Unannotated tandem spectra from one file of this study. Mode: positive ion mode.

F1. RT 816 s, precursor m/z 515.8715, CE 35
272.1715 11
299.1387 100
300.1417 20
327.1337 35
359.2030 24
447.7188 8
465.8930 7
471.8965 22
472.2295 17
474.5025 8
474.7539 6
478.7543 43
479.0049 29
479.2562 12
479.5071 5
496.5130 19
496.7646 20
497.0154 12
498.1945 12
498.6930 4
500.6970 7
501.6663 7
502.1639 15
505.6985 4
506.2720 21
506.7581 8
508.6650 4
508.8665 10

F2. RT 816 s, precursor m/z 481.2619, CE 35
437.2353 1
481.2618 100

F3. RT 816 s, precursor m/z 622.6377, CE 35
226.0822 13
297.1194 25
349.1142 9
366.1408 9
412.1463 24
481.1677 20
499.1783 39
500.1819 9
519.2722 33
519.7736 19
535.6055 12
535.9400 10
554.7908 78
555.2922 43
555.7934 14
594.2517 36
595.2544 10
604.6274 14
604.9576 36
605.2906 31
605.6243 17
609.8153 48
610.3097 87
610.6308 84
610.8100 45
610.9636 100
611.2985 66
611.6306 19

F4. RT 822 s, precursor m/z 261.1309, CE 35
206.0959 5
216.1017 8
217.1046 10
218.0961 7
219.8975 31
219.9663 7
221.0117 6
231.0916 8
232.0388 9
232.0752 6
232.0991 24
233.0831 36
233.1069 55
233.1645 9
234.0775 7
234.0909 37
234.1113 6
237.9081 100
237.9760 5
238.0012 19
238.9452 14
243.0890 8
243.1026 25
243.2101 16
244.0759 12
244.0966 8
255.9187 15
259.0865 8

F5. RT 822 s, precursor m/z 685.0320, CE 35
552.2775 20
584.6560 21
584.9903 20
596.9881 9
602.9915 19
603.3263 16
621.6668 14
622.0010 12
627.6705 12
628.0049 12
634.8283 12
635.3303 39
635.6647 28
635.9990 15
641.3341 100
641.6680 98
642.0019 48
642.3364 17
647.3369 16
647.6716 15
657.3451 28
661.3530 10
661.6870 11
664.6825 16
665.0164 16
673.0248 16
673.3581 14
673.6911 9

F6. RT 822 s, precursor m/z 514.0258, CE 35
247.1289 48
409.2138 11
413.2261 16
418.2191 18
427.2236 11
476.7494 40
477.0003 46
477.2511 24
481.2522 94
481.5028 96
481.7533 52
482.0044 19
493.7688 11
494.0197 11
498.0219 34
498.2719 38
498.5223 23
498.7711 14
500.5181 47
500.7687 59
501.0194 36
501.2700 17
502.5246 12
502.7748 14
505.0204 92
505.2711 100
505.5219 46
505.7728 13

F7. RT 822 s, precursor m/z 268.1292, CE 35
86.0597 14
114.0547 17
131.0812 100
132.0844 4
176.0703 4
203.0919 4
221.0920 5

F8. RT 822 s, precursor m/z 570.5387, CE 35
290.1459 12
307.1323 8
377.1491 12
437.1813 51
438.1839 9
466.2582 13
472.2610 36
472.9298 13
500.9584 100
501.2924 46
502.2256 55
503.2281 13
503.9522 17
504.2857 17
509.9558 83
510.2900 70
510.6242 32
510.9582 10
519.6314 12
519.9653 10
522.9597 9
528.9632 29
529.2970 27
529.6313 12
548.2131 27
554.5390 11
554.7899 15
555.0405 9

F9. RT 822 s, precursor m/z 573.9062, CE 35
185.1285 14
201.1232 5
229.1184 3
247.1288 25
314.1710 4
417.8755 11
418.2099 9
455.9044 10
456.2379 6
484.5806 5
524.8827 6
525.0818 8
534.2489 6
544.0838 5
544.4863 7
547.6866 61
547.8874 100
548.0878 77
548.2887 41
548.4891 16
551.4896 8
551.6897 8
553.5478 3
556.5451 4
561.7010 4
564.7040 5
564.9059 8
565.1058 6

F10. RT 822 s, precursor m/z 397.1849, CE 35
155.1179 4
287.1177 5
309.0993 4
331.1578 6
340.1629 6
341.1443 60
352.1182 5
362.1258 14
363.1331 10
369.9304 4
374.1815 14
374.6744 20
375.1754 7
379.1276 5
379.1724 8
380.1139 8
383.1873 79
383.6890 30
384.1895 3
388.1798 100
388.6813 30
389.1234 29

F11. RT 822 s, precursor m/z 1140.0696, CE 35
619.3203 4
732.4042 4
860.4633 4
898.4269 9
962.4246 9
963.4261 4
985.4587 10
986.4613 4
989.5059 8
1042.0536 4
1049.4572 10
1050.4550 4
1050.5593 11
1051.0596 14
1051.5630 6
1074.0524 4
1082.5579 15
1083.0590 18
1083.5599 11
1098.5444 6
1099.0673 8
1099.5640 14
1100.0662 8
1108.0732 81
1108.5728 100
1109.0725 51
1109.5736 8
1117.5997 6

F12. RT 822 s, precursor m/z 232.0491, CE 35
107.0491 5
125.0596 4
144.0254 5
149.0596 5
151.0753 7
167.0702 3
188.0411 23
197.0463 4
200.0410 4
201.0489 5
209.0463 100
223.0278 4
223.0439 5

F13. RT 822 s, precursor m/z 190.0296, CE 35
129.0699 5
143.0855 11
145.0648 5
147.0633 4
147.0805 11
148.9326 5
149.9764 4
161.0961 8
162.0914 4
165.9915 5
166.0075 4
166.9431 5
167.0022 13
167.9868 100
171.0803 10
171.9929 7

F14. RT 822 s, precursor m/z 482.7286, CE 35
245.1860 7
296.1504 55
324.1452 100
325.1487 16
389.1671 15
395.1666 11
402.1702 8
403.1853 27
403.6819 10
404.1712 30
408.1749 9
417.1800 35
417.6803 10
418.1696 11
426.1854 85
426.6865 32
433.1621 13
435.1763 22
453.1876 17
460.7138 22
461.1925 29
461.6949 8
465.7059 14
467.7196 13
468.7121 14
473.7202 75
474.2204 33
474.7115 69

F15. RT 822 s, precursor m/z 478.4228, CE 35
464.9189 12
467.7531 69
467.9204 100
468.0871 74
468.2541 50
468.4202 11

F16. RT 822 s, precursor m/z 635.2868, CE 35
226.0821 5
243.1335 4
297.1192 8
412.1454 7
542.5703 20
542.9039 17
543.2381 9
554.2585 9
554.5924 7
573.7641 5
585.5845 36
585.9175 34
586.2512 18
586.5892 9
591.5880 20
591.9222 18
592.2567 9
603.2636 12
603.7658 6
613.9438 4
614.2781 5
617.6052 8
617.9380 6
623.2791 77
623.6107 100
623.9438 69
624.2773 28
624.6093 8

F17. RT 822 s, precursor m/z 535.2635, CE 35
171.1128 7
199.1077 13
207.1128 7
235.1077 6
246.1812 9
276.1707 12
344.1603 5
362.1710 15
393.2495 37
394.2527 9
433.2079 11
436.2132 37
436.7147 21
437.2164 5
447.1871 9
476.7240 11
477.2256 7
484.7396 100
485.2409 54
485.7299 32
486.2308 16
504.2818 5
513.2505 5
517.2530 6
517.7536 4
522.2920 15
526.2582 20
526.7582 11

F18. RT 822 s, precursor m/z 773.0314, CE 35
713.3558 27
713.6903 28
714.0245 18
725.0196 11
728.6852 26
729.0191 31
729.3538 17
734.6888 73
735.0230 83
735.3569 49
735.6907 28
736.0247 10
741.6945 13
742.0294 16
742.3636 11
745.6949 35
746.0289 40
746.3624 26
746.6971 13
751.6981 86
752.0321 100
752.3660 56
752.7006 25
761.0240 12
761.3566 16
761.6908 11
763.0273 19
763.3614 19

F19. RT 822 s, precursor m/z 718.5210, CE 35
590.2458 2
718.5203 100

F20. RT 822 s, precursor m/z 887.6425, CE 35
440.1753 81
738.1698 47
738.3697 30
738.5706 24
811.0983 29
811.4333 29
813.4127 27
813.6149 28
817.2153 23
824.8175 35
825.0170 55
825.2182 38
825.4188 25
839.6222 31
839.8231 65
840.0230 75
840.2228 82
840.4232 46
840.6192 29
844.4186 69
845.4250 28
847.6256 26
847.8229 32
851.2267 70
851.4272 96
851.6270 100
851.8302 72
852.4251 36

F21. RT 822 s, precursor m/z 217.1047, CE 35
84.0805 11
113.9634 13
126.0914 22
131.9740 9
133.1010 9
147.1167 9
155.0702 13
156.1015 6
161.1324 7
170.0965 9
170.1175 14
174.0909 8
176.0005 11
176.0704 7
176.9719 93
188.1069 9
189.1021 12
190.0863 10
194.0111 78
194.9826 100
198.1126 73
199.0867 12
200.0708 11
200.0917 12
200.1282 38
208.0140 24
211.8911 8
212.9509 6

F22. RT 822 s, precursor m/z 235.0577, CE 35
104.0704 21
123.0803 4
155.0077 7
167.9864 7
171.1198 4
177.0908 31
179.1065 51
188.0739 7
189.0432 24
190.9374 5
191.0027 7
206.0320 5
207.0310 10
207.0539 43
210.9504 9
211.9278 4
211.9760 100
212.9460 10
212.9794 5
216.1023 4
216.1227 6
217.0847 4
217.1222 13
217.1947 10
217.9986 9
229.9864 60
230.9567 3
230.9900 4

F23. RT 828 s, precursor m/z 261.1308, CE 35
106.0648 9
130.0650 9
132.0111 11
146.0445 14
217.1044 10
218.0956 10
231.0917 13
232.0390 25
232.0990 33
232.9984 21
233.0827 9
233.1071 100
233.1647 9
234.0786 9
234.0910 27
237.9081 65
238.0012 38
238.0158 10
238.9998 82
243.0893 24
243.1013 19
243.2108 17
244.0756 13
244.0969 9
255.9187 57
256.0130 8
257.0106 18
259.0867 19

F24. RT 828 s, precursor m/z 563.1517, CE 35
168.0478 18
181.0430 10
182.0270 36
183.0353 9
184.0426 4
185.0505 5
198.0041 100
199.0128 11
214.0231 4
220.0967 5
291.0797 24
295.0871 14
300.1554 6
305.0410 7
324.0594 96
325.0634 9
349.0671 5
350.0747 11
351.0831 6
360.0897 11
367.0780 20
368.0823 4
419.2283 7
447.2234 22
520.1327 84
521.1363 10
545.1403 4
546.2906 8

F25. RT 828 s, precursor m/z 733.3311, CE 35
331.2083 4
371.1194 3
388.2297 8
389.1300 10
445.2513 55
446.1516 3
446.2541 10
525.1574 4
543.1675 9
561.1781 14
574.2939 56
575.2964 13
603.7901 3
623.2961 4
632.3012 23
632.8026 14
633.3033 4
645.3309 100
646.3336 26
647.3363 3
675.8175 4
690.2369 13
691.2392 4
708.2464 21
709.2488 6
715.3204 6
715.8204 3
724.3251 9

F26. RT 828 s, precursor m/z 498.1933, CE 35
155.0922 17
410.1468 11
418.1432 12
419.1521 23
419.6550 19
424.1439 7
433.1611 7
433.6630 8
446.6918 12
448.1669 70
448.6683 30
454.6708 57
455.1724 25
461.1930 30
461.6943 13
467.1929 19
467.6897 15
470.2144 9
476.1982 100
476.6996 48
477.2009 10
480.6863 8
482.1819 9
483.1878 20
483.6903 9
489.1896 17
489.6914 48
490.1930 14

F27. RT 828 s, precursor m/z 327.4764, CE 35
110.0711 8
133.0857 46
177.1119 19
195.0875 8
221.1382 9
239.1489 12
250.1168 30
265.1221 100
283.1750 27
283.2630 19
285.1340 3
289.7817 5
296.1504 5
298.9363 5
306.1194 20
307.1208 5
309.1902 3
312.1411 12
318.1411 3

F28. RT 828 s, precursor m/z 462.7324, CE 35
382.1796 6
383.1873 37
383.6888 17
388.1793 4
392.1926 5
397.1848 100
397.6860 37
398.1875 6
406.1900 43
406.6915 17
439.7294 4
447.7266 7
448.7346 7
449.2359 3
453.1876 5
453.7268 31
454.2285 11

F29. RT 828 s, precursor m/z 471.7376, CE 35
245.1857 11
332.2177 5
392.1927 8
392.6943 3
397.1849 100
397.6859 43
398.1873 8
406.1900 39
406.6913 18
407.1926 3
453.7268 4
462.7321 25
463.2336 7

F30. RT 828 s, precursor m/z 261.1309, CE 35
106.0647 3
219.8976 54
237.9082 100
243.1008 9
243.2107 5
255.9189 10

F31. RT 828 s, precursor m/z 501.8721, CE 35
388.2300 5
416.1450 3
422.1458 3
434.5188 9
434.8529 6
445.2513 26
446.2542 5
457.5259 13
457.8603 9
458.1943 3
463.5297 100
463.8636 68
464.1976 25
464.5318 6
465.5260 5
465.6606 5
465.8601 3
466.8568 3
469.5260 6
469.8603 4
472.2188 7
472.6685 5
472.7199 3
489.8649 5
490.1948 11
490.5282 7
495.8681 5

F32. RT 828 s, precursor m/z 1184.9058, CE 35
1033.8567 4
1034.1909 12
1034.5247 12
1034.8588 7
1035.1929 3
1059.1978 8
1059.5315 7
1059.8660 6
1087.8759 51
1088.2090 100
1088.5417 95
1088.8751 60
1089.2081 28
1089.5403 5
1164.8945 4

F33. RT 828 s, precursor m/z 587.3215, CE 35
197.1283 7
228.1705 14
241.0818 8
243.1338 35
259.0923 12
261.1443 16
372.1764 33
390.1869 34
456.2809 20
457.2525 7
459.2083 11
489.2552 11
507.7761 13
508.2778 7
512.7685 22
513.2663 19
521.7738 100
522.2753 41
522.7756 9
557.2923 5
564.3184 21
564.8193 11
567.3128 25
568.3152 7
569.3107 10
569.8071 8
578.3159 47
578.8163 19

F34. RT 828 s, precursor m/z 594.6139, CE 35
226.1185 36
234.1445 16
244.1288 13
355.1608 20
381.2132 20
391.1974 14
433.7342 46
434.2355 18
489.2503 16
496.2401 46
498.2558 15
507.5851 15
513.2567 48
513.5908 38
513.9259 16
519.2923 33
551.5996 22
551.9330 16
559.6004 18
565.6026 75
565.9370 66
566.2704 23
582.6063 99
582.9396 100
583.2729 53
583.6064 16
585.2510 69
586.2537 17

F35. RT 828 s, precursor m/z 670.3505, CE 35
261.0903 30
279.1009 14
465.1647 9
571.6489 10
571.9789 21
572.3124 16
577.6523 18
577.9871 15
608.9893 11
609.3226 10
611.6689 9
614.6630 58
614.9944 99
615.3259 73
615.6608 32
615.8479 12
620.6664 87
621.0006 100
621.3347 54
621.6692 16
624.3586 12
658.3433 21
658.6744 40
658.8699 26
659.0071 37
659.3644 51
659.8641 29
660.3652 9

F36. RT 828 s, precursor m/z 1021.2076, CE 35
763.3969 18
763.8984 14
764.3997 7
777.9692 8
789.9899 5
811.1009 7
811.4341 10
811.7701 8
848.1132 5
886.8083 6
887.1425 9
887.4777 7
889.9837 24
916.1415 4
953.5140 70
953.8482 100
954.1823 79
954.5150 46
954.8469 17

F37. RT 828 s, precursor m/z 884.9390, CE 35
274.0921 14
292.1021 6
314.0844 10
366.1398 5
476.1370 38
477.1416 5
607.6649 14
607.9975 15
608.3324 10
721.6283 10
721.8768 9
722.1269 9
763.3968 18
763.8976 17
764.3993 8
771.6530 39
771.9030 77
772.1524 100
772.4016 75
772.6520 40
772.9007 11
812.1645 37
812.4145 80
812.6645 87
812.9156 74
813.1634 47
813.4133 3

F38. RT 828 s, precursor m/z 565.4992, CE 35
215.1390 87
233.1499 12
243.1340 100
244.1376 11
314.1711 13
400.2136 48
400.7155 24
457.9083 10
519.0703 9
519.2697 13
532.0756 20
532.2748 19
532.4762 15
535.6770 25
535.8774 50
536.0790 30
536.2770 19
539.2804 15
539.4801 19
539.6801 20
539.8825 8
554.8942 16
555.0942 12
555.2926 13
556.4987 11
556.6982 15
557.2929 41
558.2947 15

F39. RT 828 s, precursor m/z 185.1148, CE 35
124.0757 24
138.0550 25
140.9957 7
142.0321 4
152.0706 13
157.0556 100
158.0593 5
161.9695 6
162.0073 4
166.0321 11
167.0406 7
168.0480 5
170.0270 8

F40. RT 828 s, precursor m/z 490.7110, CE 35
324.1451 4
378.1283 5
411.1659 8
419.1634 4
425.1635 13
425.6649 6
434.1689 100
434.6697 39
435.1718 9
475.7057 15
476.2072 6
481.7055 36
482.2067 15

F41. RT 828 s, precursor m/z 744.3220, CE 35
411.1114 4
445.2510 12
468.1330 6
550.2596 4
583.1598 22
584.1630 4
643.2924 3
677.8019 5
678.3025 4
686.8081 100
687.3088 62
687.8100 20
726.8065 3
727.3006 7
735.3154 11
735.8123 12
736.3117 4

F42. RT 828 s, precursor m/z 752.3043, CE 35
445.2511 10
463.2131 7
472.2186 36
472.7199 15
558.2428 17
558.7438 9
599.1252 18
676.7802 10
677.2808 8
685.7856 50
686.2867 31
686.7878 10
694.7909 100
695.2917 64
695.7930 20
713.2859 7
722.2891 9
725.2886 16
725.7858 20
726.2851 11
728.2936 12
728.7943 9
734.2939 89
734.7918 83
735.2911 39
735.7866 7
743.2988 28
743.7993 11

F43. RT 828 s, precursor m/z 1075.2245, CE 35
366.1399 3
763.3982 18
763.8986 14
764.3995 6
811.1042 4
811.4365 7
811.7691 5
886.8082 5
924.8404 4
953.5140 46
953.8484 70
954.1822 60
954.5159 30
954.8447 6
992.2000 3
992.5294 6
992.8696 3
1021.2077 76
1021.5416 100
1021.8751 82
1022.2077 37
1022.5402 8
1031.5560 8

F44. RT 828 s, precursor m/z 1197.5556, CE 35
985.8121 7
986.1529 5
1017.8305 9
1018.1639 6
1039.8325 15
1040.5028 8
1045.5106 5
1046.1741 11
1046.5067 16
1046.8405 18
1047.1738 13
1047.5076 7
1060.5161 5
1061.1884 5
1071.1783 10
1071.5131 26
1071.8481 25
1072.1804 17
1072.5150 9
1086.1813 16
1086.5170 16
1086.8497 11
1100.1904 37
1100.5247 79
1100.8578 100
1101.1917 78
1101.5261 46
1101.8586 18

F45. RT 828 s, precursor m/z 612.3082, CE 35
199.1802 12
227.1752 10
555.7652 19
556.0152 16
556.2668 11
566.6112 15
566.9476 13
567.2809 10
580.9470 100
581.2810 100
581.6146 45
581.9496 21
584.0371 16
584.2881 17
584.5381 10
594.5575 15
594.8081 11
596.3093 24
596.5597 18
596.8104 15
597.0545 15
597.3038 24
597.5550 12
597.8036 13
601.5559 71
601.8067 75
602.0573 57
602.3084 24

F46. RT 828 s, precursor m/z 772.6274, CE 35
657.4321 4
676.0002 6
689.0826 6
689.3353 19
689.5857 4
693.5854 12
693.8350 46
694.0854 8
694.3375 4
711.6019 18
713.8407 5
714.3491 33
718.3503 89
718.6017 98
718.8523 69
719.1037 17
731.6072 4
731.8575 35
732.1071 28
732.3594 39
732.6074 15
736.1107 99
736.3618 68
736.6114 100
736.8612 41
737.1136 8
761.3763 8
761.7167 5

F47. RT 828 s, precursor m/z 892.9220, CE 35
607.6658 9
607.9995 8
763.3989 10
763.8986 7
768.3795 30
768.6304 41
768.8801 33
769.1297 22
769.3810 9
779.1396 8
779.3864 38
779.6368 86
779.8877 100
780.1377 88
780.3876 51
780.6387 18
798.3910 6
808.8927 21
809.1437 31
809.3926 26
809.6448 23
809.8938 11
819.9009 22
820.1507 68
820.4008 89
820.6509 88
820.9013 52
821.1499 21

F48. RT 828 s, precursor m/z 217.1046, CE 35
80.9476 7
126.0911 23
143.0727 6
155.0701 14
161.1325 6
170.0962 13
172.0755 14
172.1120 7
172.1334 7
176.0004 25
176.9717 100
178.2301 10
183.1015 13
190.0032 12
190.0499 6
193.9898 8
194.0109 38
194.9737 61
195.0328 14
198.1123 64
199.9880 9
200.0708 18
200.1279 22
201.1121 37
208.0141 34
209.0466 6
212.9844 25
213.0433 9

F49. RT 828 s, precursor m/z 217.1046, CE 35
80.9479 14
84.0807 6
126.0913 41
133.1010 4
155.0700 10
156.1015 3
170.1173 5
172.0390 3
172.0756 8
173.0802 6
174.0211 4
174.0912 4
176.0001 4
176.9718 50
183.1013 6
190.0026 6
190.0851 5
194.0111 7
194.9822 9
198.1123 100
199.0863 6
199.1160 14
199.9877 9
200.0706 15
200.0914 6
200.1279 62
201.1119 14
208.0138 14

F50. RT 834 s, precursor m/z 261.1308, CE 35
106.0649 5
120.0805 3
135.0027 5
200.2013 4
205.9869 10
216.0439 8
216.1018 26
217.1046 9
219.0311 6
219.0908 4
219.8976 30
219.9666 4
232.0392 43
233.1067 6
233.1647 7
236.0335 5
237.9081 100
237.9792 4
238.0012 5
238.9109 4
238.9454 8
242.1041 3
243.1006 20
243.1377 4
243.1739 5
243.2107 11
244.0967 6
255.9187 15

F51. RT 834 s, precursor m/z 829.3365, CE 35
373.1349 11
430.1538 10
445.1714 6
475.1820 10
514.1931 7
532.2031 13
542.1877 22
549.2301 23
550.2307 7
559.2143 30
560.1974 24
577.2250 80
578.2271 15
586.2505 28
661.2613 6
671.2460 6
679.2718 20
689.2563 32
690.2588 7
696.2984 16
706.2829 33
707.2671 87
708.2697 17
724.2933 100
725.2959 21
794.2999 8
811.3252 34
812.3181 12
